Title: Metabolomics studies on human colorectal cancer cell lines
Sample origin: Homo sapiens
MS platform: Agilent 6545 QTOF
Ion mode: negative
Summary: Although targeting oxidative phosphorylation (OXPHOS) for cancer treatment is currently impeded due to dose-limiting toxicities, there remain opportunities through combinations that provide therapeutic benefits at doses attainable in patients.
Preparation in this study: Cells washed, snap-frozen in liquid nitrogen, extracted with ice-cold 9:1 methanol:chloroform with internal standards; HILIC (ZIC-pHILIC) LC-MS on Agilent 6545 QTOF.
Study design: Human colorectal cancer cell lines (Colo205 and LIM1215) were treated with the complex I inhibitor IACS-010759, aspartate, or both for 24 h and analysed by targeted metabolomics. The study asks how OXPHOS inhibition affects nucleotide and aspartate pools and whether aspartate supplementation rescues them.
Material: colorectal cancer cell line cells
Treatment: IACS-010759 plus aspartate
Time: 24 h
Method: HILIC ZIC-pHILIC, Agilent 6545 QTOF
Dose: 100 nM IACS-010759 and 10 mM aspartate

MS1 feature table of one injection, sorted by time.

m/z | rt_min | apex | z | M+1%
189.036 | 7.53 | 2.2e3 | - | -
325.205 | 7.54 | 4.3e3 | - | -
163.988 | 7.55 | 2.1e3 | - | -
560.899 | 7.56 | 8.0e3 | - | -
94.005 | 7.56 | 2.4e3 | - | -
258.941 | 7.57 | 2.2e3 | - | -
373.103 | 7.58 | 2.0e3 | - | -
189.033 | 7.59 | 2.1e3 | - | -
311.188 | 7.62 | 5.8e3 | - | -
247.456 | 7.62 | 3.6e3 | - | -
418.099 | 7.65 | 3.5e3 | - | -
251.030 | 7.65 | 2.4e3 | - | -
987.046 | 7.65 | 1.9e3 | - | -
191.082 | 7.66 | 5.0e3 | - | -
188.052 | 7.66 | 3.1e3 | - | -
191.099 | 7.67 | 2.6e3 | - | -
544.994 | 7.67 | 2.2e3 | - | -
298.912 | 7.68 | 1.9e3 | - | -
177.023 | 7.71 | 6.8e3 | - | -
188.035 | 7.72 | 6.1e3 | - | -
134.006 | 7.72 | 4.7e3 | - | -
177.038 | 7.72 | 3.7e3 | - | -
498.978 | 7.72 | 2.3e3 | - | -
80.965 | 7.73 | 2.1e3 | - | -
352.098 | 7.74 | 7.2e3 | - | -
603.987 | 7.74 | 2.4e3 | - | -
144.045 | 7.75 | 3.2e3 | - | -
418.098 | 7.76 | 3.3e3 | - | -
326.030 | 7.76 | 2.4e3 | - | -
189.034 | 7.76 | 1.9e3 | - | -
144.061 | 7.76 | 1.9e3 | - | -
112.028 | 7.79 | 2.9e3 | - | -
112.015 | 7.80 | 5.3e3 | - | -
339.219 | 7.80 | 2.2e3 | - | -
253.018 | 7.81 | 2.2e3 | - | -
416.111 | 7.82 | 3.4e3 | - | -
255.108 | 7.82 | 2.9e3 | - | -
380.904 | 7.82 | 2.1e3 | - | -
440.873 | 7.82 | 1.9e3 | - | -
168.082 | 7.84 | 3.1e3 | - | -
325.205 | 7.85 | 4.5e3 | - | -
312.171 | 7.86 | 2.6e3 | - | -
168.066 | 7.88 | 6.3e3 | - | -
544.992 | 7.88 | 2.3e3 | - | -
444.996 | 7.90 | 2.8e3 | - | -
604.848 | 7.92 | 1.9e3 | - | -
297.173 | 7.94 | 2.2e3 | - | -
560.901 | 7.95 | 8.8e3 | - | -
281.002 | 7.95 | 3.0e3 | - | -
258.940 | 7.95 | 2.7e3 | - | -
379.931 | 7.95 | 2.0e3 | - | -
353.100 | 7.95 | 1.8e3 | - | -
325.205 | 7.98 | 4.4e3 | - | -
436.110 | 7.98 | 3.5e3 | - | -
295.003 | 7.98 | 2.2e3 | - | -
280.903 | 7.99 | 1.8e3 | - | -
189.033 | 8.01 | 2.3e3 | - | -
154.947 | 8.01 | 2.0e3 | - | -
471.966 | 8.02 | 3.5e3 | - | -
380.975 | 8.02 | 3.1e3 | - | -
357.931 | 8.03 | 2.2e3 | - | -
293.197 | 8.03 | 2.0e3 | - | -
172.976 | 8.05 | 1.9e3 | - | -
344.041 | 8.06 | 2.8e3 | - | -
138.020 | 8.06 | 1.9e3 | - | -
96.978 | 8.07 | 2.0e3 | - | -
391.094 | 8.08 | 2.3e3 | - | -
373.082 | 8.14 | 3.0e3 | - | -
165.000 | 8.14 | 1.9e3 | - | -
169.098 | 8.15 | 2.4e3 | - | -
220.936 | 8.16 | 1.9e3 | - | -
336.898 | 8.17 | 2.1e3 | - | -
352.098 | 8.18 | 7.5e3 | - | -
347.104 | 8.21 | 2.5e3 | - | -
252.034 | 8.24 | 7.5e3 | - | -
192.034 | 8.24 | 2.7e3 | - | -
560.899 | 8.25 | 8.7e3 | - | -
247.459 | 8.25 | 3.3e3 | - | -
293.196 | 8.25 | 2.2e3 | - | -
594.992 | 8.25 | 2.0e3 | - | -
345.000 | 8.26 | 3.3e3 | - | -
434.123 | 8.26 | 2.7e3 | - | -
138.020 | 8.26 | 1.8e3 | - | -
352.097 | 8.28 | 8.0e3 | - | -
339.221 | 8.29 | 2.9e3 | - | -
599.155 | 8.29 | 2.6e3 | - | -
329.114 | 8.29 | 2.3e3 | - | -
281.003 | 8.30 | 3.0e3 | - | -
298.913 | 8.30 | 2.1e3 | - | -
372.098 | 8.32 | 2.4e3 | - | -
297.173 | 8.35 | 2.2e3 | - | -
267.159 | 8.35 | 1.9e3 | - | -
471.966 | 8.36 | 3.7e3 | - | -
311.188 | 8.37 | 5.4e3 | - | -
252.087 | 8.38 | 4.0e3 | - | -
252.106 | 8.38 | 2.3e3 | - | -
498.979 | 8.39 | 2.4e3 | - | -
430.973 | 8.41 | 2.4e3 | - | -
98.956 | 8.41 | 2.0e3 | - | -
60.994 | 8.42 | 2.3e3 | - | -
373.103 | 8.43 | 2.0e3 | - | -
195.006 | 8.45 | 1.9e3 | - | -
247.455 | 8.46 | 3.4e3 | - | -
100.934 | 8.47 | 1.9e3 | - | -
120.053 | 8.50 | 4.4e3 | - | -
189.033 | 8.50 | 2.8e3 | - | -
434.123 | 8.50 | 2.6e3 | - | -
418.098 | 8.52 | 3.8e3 | - | -
250.978 | 8.52 | 2.6e3 | - | -
331.001 | 8.52 | 2.1e3 | - | -
498.953 | 8.54 | 5.0e3 | - | -
166.070 | 8.55 | 2.7e3 | - | -
380.998 | 8.55 | 1.9e3 | - | -
807.989 | 8.60 | 3.0e3 | - | -
494.995 | 8.60 | 2.5e3 | - | -
544.992 | 8.61 | 2.4e3 | - | -
344.062 | 8.62 | 1.8e3 | - | -
211.115 | 8.63 | 2.0e3 | - | -
322.098 | 8.68 | 3.5e3 | - | -
331.002 | 8.68 | 2.1e3 | - | -
345.000 | 8.71 | 3.2e3 | - | -
188.939 | 8.72 | 2.0e3 | - | -
325.205 | 8.73 | 5.0e3 | - | -
251.030 | 8.73 | 2.0e3 | - | -
498.978 | 8.76 | 2.6e3 | - | -
195.005 | 8.76 | 2.1e3 | - | -
247.454 | 8.77 | 3.5e3 | - | -
281.119 | 8.77 | 3.3e3 | - | -
297.153 | 8.81 | 4.7e3 | - | -
828.989 | 8.82 | 3.0e3 | - | -
339.221 | 8.82 | 2.7e3 | - | -
599.160 | 8.83 | 2.2e3 | - | -
283.283 | 8.86 | 2.5e3 | - | -
603.988 | 8.86 | 2.4e3 | - | -
373.104 | 8.86 | 2.2e3 | - | -
352.097 | 8.87 | 8.2e3 | - | -
295.002 | 8.88 | 2.0e3 | - | -
217.119 | 8.88 | 1.9e3 | - | -
146.097 | 8.88 | 1.9e3 | - | -
172.975 | 8.89 | 2.1e3 | - | -
183.012 | 8.89 | 1.8e3 | - | -
379.931 | 8.90 | 2.0e3 | - | -
87.009 | 8.91 | 2.6e3 | - | -
160.061 | 8.95 | 2.5e3 | - | -
434.099 | 8.96 | 5.4e3 | - | -
434.124 | 8.96 | 2.3e3 | - | -
265.148 | 8.96 | 2.1e3 | - | -
120.053 | 8.99 | 4.7e3 | - | -
444.997 | 9.01 | 3.5e3 | - | -
436.111 | 9.04 | 3.3e3 | - | -
258.941 | 9.04 | 2.4e3 | - | -
416.111 | 9.07 | 3.8e3 | - | -
208.025 | 9.07 | 1.9e3 | - | -
938.003 | 9.08 | 3.2e3 | - | -
394.997 | 9.09 | 3.6e3 | - | -
471.966 | 9.10 | 3.4e3 | - | -
172.974 | 9.10 | 2.6e3 | - | -
498.978 | 9.13 | 2.8e3 | - | -
250.980 | 9.13 | 2.2e3 | - | -
110.976 | 9.16 | 3.6e3 | - | -
325.205 | 9.17 | 5.0e3 | - | -
494.993 | 9.17 | 2.7e3 | - | -
96.978 | 9.17 | 2.4e3 | - | -
339.221 | 9.19 | 2.7e3 | - | -
544.993 | 9.19 | 2.3e3 | - | -
1007.001 | 9.19 | 2.0e3 | - | -
418.099 | 9.21 | 3.5e3 | - | -
195.033 | 9.21 | 2.5e3 | - | -
251.031 | 9.22 | 1.9e3 | - | -
437.089 | 9.23 | 1.9e3 | - | -
120.053 | 9.24 | 4.2e3 | - | -
436.110 | 9.24 | 3.7e3 | - | -
295.002 | 9.25 | 2.3e3 | - | -
233.020 | 9.26 | 4.5e3 | - | -
353.100 | 9.26 | 2.7e3 | - | -
281.002 | 9.28 | 3.5e3 | - | -
434.123 | 9.28 | 2.3e3 | - | -
471.966 | 9.30 | 3.2e3 | - | -
438.217 | 9.30 | 3.2e3 | - | -
297.173 | 9.30 | 2.6e3 | - | -
321.101 | 9.31 | 2.7e3 | - | -
233.039 | 9.31 | 2.6e3 | - | -
445.201 | 9.31 | 2.5e3 | - | -
138.001 | 9.31 | 1.8e3 | - | -
247.449 | 9.32 | 3.4e3 | - | -
560.900 | 9.33 | 8.2e3 | - | -
416.088 | 9.33 | 7.3e3 | - | -
544.294 | 9.33 | 2.7e3 | - | -
344.061 | 9.33 | 2.2e3 | - | -
394.998 | 9.34 | 4.0e3 | - | -
456.234 | 9.34 | 2.6e3 | - | -
321.081 | 9.35 | 5.2e3 | - | -
392.092 | 9.35 | 2.9e3 | - | -
400.078 | 9.35 | 2.8e3 | - | -
146.096 | 9.36 | 4.7e3 | - | -
571.186 | 9.36 | 3.7e3 | - | -
220.109 | 9.36 | 3.6e3 | - | -
191.017 | 9.36 | 2.1e3 | - | -
436.087 | 9.38 | 7.6e3 | - | -
88.052 | 9.38 | 4.2e3 | - | -
250.976 | 9.38 | 2.7e3 | - | -
326.030 | 9.38 | 2.5e3 | - | -
244.100 | 9.40 | 3.5e3 | - | -
530.278 | 9.40 | 2.9e3 | - | -
388.968 | 9.40 | 2.5e3 | - | -
167.108 | 9.40 | 2.0e3 | - | -
325.205 | 9.41 | 4.5e3 | - | -
373.104 | 9.41 | 1.9e3 | - | -
88.041 | 9.42 | 7.9e3 | - | -
437.236 | 9.42 | 6.6e3 | - | -
599.155 | 9.42 | 2.3e3 | - | -
223.170 | 9.42 | 1.9e3 | - | -
438.965 | 9.42 | 1.9e3 | - | -
240.085 | 9.43 | 3.2e3 | - | -
189.037 | 9.43 | 2.0e3 | - | -
262.067 | 9.43 | 1.9e3 | - | -
103.999 | 9.44 | 6.9e3 | - | -
400.055 | 9.44 | 5.5e3 | - | -
558.309 | 9.44 | 1.9e3 | - | -
347.104 | 9.45 | 2.7e3 | - | -
281.003 | 9.47 | 3.3e3 | - | -
297.173 | 9.47 | 2.1e3 | - | -
211.115 | 9.48 | 6.7e3 | - | -
469.969 | 9.48 | 1.9e3 | - | -
122.982 | 9.48 | 1.9e3 | - | -
138.001 | 9.49 | 2.0e3 | - | -
94.005 | 9.49 | 1.8e3 | - | -
247.454 | 9.50 | 3.3e3 | - | -
344.041 | 9.50 | 2.7e3 | - | -
344.062 | 9.50 | 2.1e3 | - | -
392.067 | 9.51 | 4.4e3 | 1 | 30
212.101 | 9.52 | 2.0e3 | - | -
195.005 | 9.52 | 1.9e3 | - | -
165.003 | 9.56 | 2.0e3 | - | -
357.932 | 9.56 | 1.9e3 | - | -
394.998 | 9.57 | 3.9e3 | - | -
104.012 | 9.59 | 3.1e3 | - | -
789.989 | 9.59 | 1.8e3 | - | -
339.222 | 9.60 | 2.3e3 | - | -
560.898 | 9.61 | 8.3e3 | - | -
418.098 | 9.62 | 3.3e3 | - | -
325.206 | 9.63 | 4.2e3 | - | -
250.980 | 9.63 | 2.1e3 | - | -
220.936 | 9.63 | 1.9e3 | - | -
322.098 | 9.65 | 5.8e3 | - | -
430.977 | 9.66 | 2.4e3 | - | -
96.981 | 9.66 | 2.3e3 | - | -
86.012 | 9.67 | 7.9e3 | - | -
164.019 | 9.68 | 7.5e3 | - | -
138.019 | 9.69 | 1.9e3 | - | -
469.944 | 9.70 | 3.0e3 | - | -
81.046 | 9.71 | 2.7e3 | - | -
84.952 | 9.72 | 7.2e3 | - | -
436.110 | 9.72 | 3.3e3 | - | -
444.997 | 9.72 | 3.2e3 | - | -
98.956 | 9.72 | 2.0e3 | - | -
353.101 | 9.74 | 2.5e3 | - | -
84.963 | 9.75 | 3.8e3 | - | -
416.111 | 9.75 | 3.7e3 | - | -
293.196 | 9.75 | 2.2e3 | - | -
96.979 | 9.76 | 2.6e3 | - | -
283.082 | 9.77 | 2.9e3 | - | -
339.222 | 9.77 | 2.3e3 | - | -
283.102 | 9.77 | 1.9e3 | - | -
560.900 | 9.78 | 8.7e3 | - | -
250.977 | 9.81 | 2.5e3 | - | -
245.918 | 9.81 | 2.4e3 | - | -
430.973 | 9.84 | 2.4e3 | - | -
134.047 | 9.84 | 2.0e3 | - | -
544.991 | 9.86 | 2.4e3 | - | -
434.124 | 9.86 | 2.2e3 | - | -
247.453 | 9.87 | 3.3e3 | - | -
191.017 | 9.88 | 2.0e3 | - | -
281.003 | 9.89 | 3.4e3 | - | -
293.196 | 9.90 | 2.0e3 | - | -
297.172 | 9.90 | 1.9e3 | - | -
130.065 | 9.92 | 6.5e3 | - | -
418.099 | 9.92 | 3.3e3 | - | -
164.033 | 9.93 | 3.0e3 | - | -
79.969 | 9.94 | 3.3e3 | - | -
139.999 | 9.94 | 2.0e3 | - | -
131.008 | 9.94 | 1.9e3 | - | -
250.982 | 9.96 | 2.1e3 | - | -
60.994 | 9.96 | 2.1e3 | - | -
167.037 | 9.97 | 4.0e3 | - | -
138.019 | 9.97 | 2.2e3 | - | -
1005.009 | 9.98 | 1.9e3 | - | -
325.205 | 10.00 | 4.2e3 | - | -
326.051 | 10.00 | 1.8e3 | - | -
79.958 | 10.01 | 5.7e3 | - | -
168.030 | 10.02 | 3.4e3 | - | -
444.997 | 10.02 | 3.3e3 | - | -
345.000 | 10.03 | 4.0e3 | - | -
339.982 | 10.03 | 1.9e3 | - | -
295.002 | 10.05 | 1.9e3 | - | -
320.898 | 10.05 | 1.9e3 | - | -
498.979 | 10.05 | 1.9e3 | - | -
141.924 | 10.06 | 1.9e3 | - | -
352.098 | 10.10 | 7.7e3 | - | -
245.004 | 10.12 | 2.5e3 | - | -
227.111 | 10.14 | 6.3e3 | - | -
250.976 | 10.14 | 2.2e3 | - | -
326.190 | 10.14 | 1.9e3 | - | -
168.030 | 10.15 | 2.9e3 | - | -
198.971 | 10.15 | 2.3e3 | - | -
238.145 | 10.15 | 1.8e3 | - | -
181.066 | 10.16 | 7.0e3 | - | -
189.034 | 10.18 | 2.6e3 | - | -
251.058 | 10.19 | 2.7e3 | - | -
391.093 | 10.19 | 2.6e3 | - | -
394.998 | 10.20 | 3.8e3 | - | -
325.205 | 10.20 | 3.5e3 | - | -
488.963 | 10.20 | 2.0e3 | - | -
594.987 | 10.20 | 1.8e3 | - | -
108.021 | 10.21 | 1.9e3 | - | -
347.103 | 10.22 | 2.4e3 | - | -
60.994 | 10.22 | 1.9e3 | - | -
326.187 | 10.23 | 2.4e3 | - | -
373.104 | 10.24 | 1.9e3 | - | -
298.913 | 10.24 | 1.9e3 | - | -
196.045 | 10.25 | 6.0e3 | - | -
247.450 | 10.25 | 3.0e3 | - | -
544.994 | 10.25 | 2.3e3 | - | -
175.061 | 10.27 | 2.5e3 | - | -
180.050 | 10.27 | 2.1e3 | - | -
297.173 | 10.27 | 1.9e3 | - | -
133.992 | 10.27 | 1.9e3 | - | -
312.171 | 10.27 | 1.9e3 | - | -
238.130 | 10.28 | 2.3e3 | - | -
353.079 | 10.30 | 4.8e3 | - | -
208.025 | 10.31 | 1.8e3 | - | -
180.034 | 10.32 | 4.6e3 | - | -
344.999 | 10.32 | 3.5e3 | - | -
204.913 | 10.32 | 1.9e3 | - | -
471.967 | 10.33 | 2.4e3 | - | -
250.978 | 10.36 | 2.1e3 | - | -
253.018 | 10.37 | 2.8e3 | - | -
444.996 | 10.38 | 2.9e3 | - | -
242.961 | 10.38 | 1.9e3 | - | -
189.036 | 10.43 | 2.2e3 | - | -
283.284 | 10.45 | 2.0e3 | - | -
418.099 | 10.46 | 4.3e3 | - | -
471.965 | 10.48 | 2.6e3 | - | -
388.968 | 10.49 | 1.9e3 | - | -
560.899 | 10.50 | 8.4e3 | - | -
411.089 | 10.51 | 2.3e3 | - | -
603.989 | 10.52 | 2.6e3 | - | -
239.158 | 10.54 | 3.7e3 | - | -
234.955 | 10.54 | 1.8e3 | - | -
373.083 | 10.55 | 2.8e3 | - | -
232.924 | 10.55 | 2.4e3 | - | -
311.188 | 10.57 | 4.2e3 | - | -
189.032 | 10.57 | 2.6e3 | - | -
544.992 | 10.58 | 2.2e3 | - | -
339.200 | 10.60 | 4.1e3 | - | -
169.098 | 10.60 | 3.3e3 | - | -
280.903 | 10.60 | 2.1e3 | - | -
320.895 | 10.60 | 1.9e3 | - | -
325.205 | 10.62 | 3.8e3 | - | -
438.964 | 10.62 | 2.2e3 | - | -
208.025 | 10.62 | 2.0e3 | - | -
247.458 | 10.63 | 3.0e3 | - | -
331.001 | 10.63 | 2.3e3 | - | -
253.017 | 10.63 | 2.1e3 | - | -
293.196 | 10.64 | 2.1e3 | - | -
138.942 | 10.65 | 2.1e3 | - | -
120.053 | 10.66 | 4.9e3 | - | -
111.019 | 10.66 | 3.1e3 | - | -
164.035 | 10.66 | 2.7e3 | - | -
188.052 | 10.68 | 2.9e3 | - | -
391.094 | 10.68 | 2.3e3 | - | -
250.976 | 10.69 | 2.5e3 | - | -
281.002 | 10.71 | 3.7e3 | - | -
344.041 | 10.71 | 2.5e3 | - | -
353.101 | 10.71 | 2.2e3 | - | -
326.051 | 10.72 | 2.0e3 | - | -
138.019 | 10.72 | 2.0e3 | - | -
560.899 | 10.74 | 7.9e3 | - | -
188.040 | 10.74 | 5.0e3 | - | -
116.035 | 10.74 | 4.8e3 | - | -
189.032 | 10.75 | 2.1e3 | - | -
247.458 | 10.76 | 2.9e3 | - | -
74.025 | 10.77 | 3.0e3 | - | -
339.220 | 10.80 | 1.9e3 | - | -
352.097 | 10.82 | 7.4e3 | - | -
345.000 | 10.82 | 3.5e3 | - | -
344.098 | 10.83 | 2.9e3 | - | -
436.110 | 10.83 | 2.9e3 | - | -
116.048 | 10.84 | 2.3e3 | - | -
95.992 | 10.84 | 1.9e3 | - | -
389.077 | 10.85 | 2.2e3 | - | -
348.951 | 10.86 | 1.9e3 | - | -
394.997 | 10.87 | 4.4e3 | - | -
294.982 | 10.87 | 4.0e3 | - | -
267.160 | 10.87 | 2.1e3 | - | -
193.015 | 10.89 | 3.5e3 | - | -
418.099 | 10.89 | 3.4e3 | - | -
114.037 | 10.90 | 2.2e3 | - | -
192.002 | 10.90 | 2.0e3 | - | -
237.005 | 10.90 | 1.9e3 | - | -
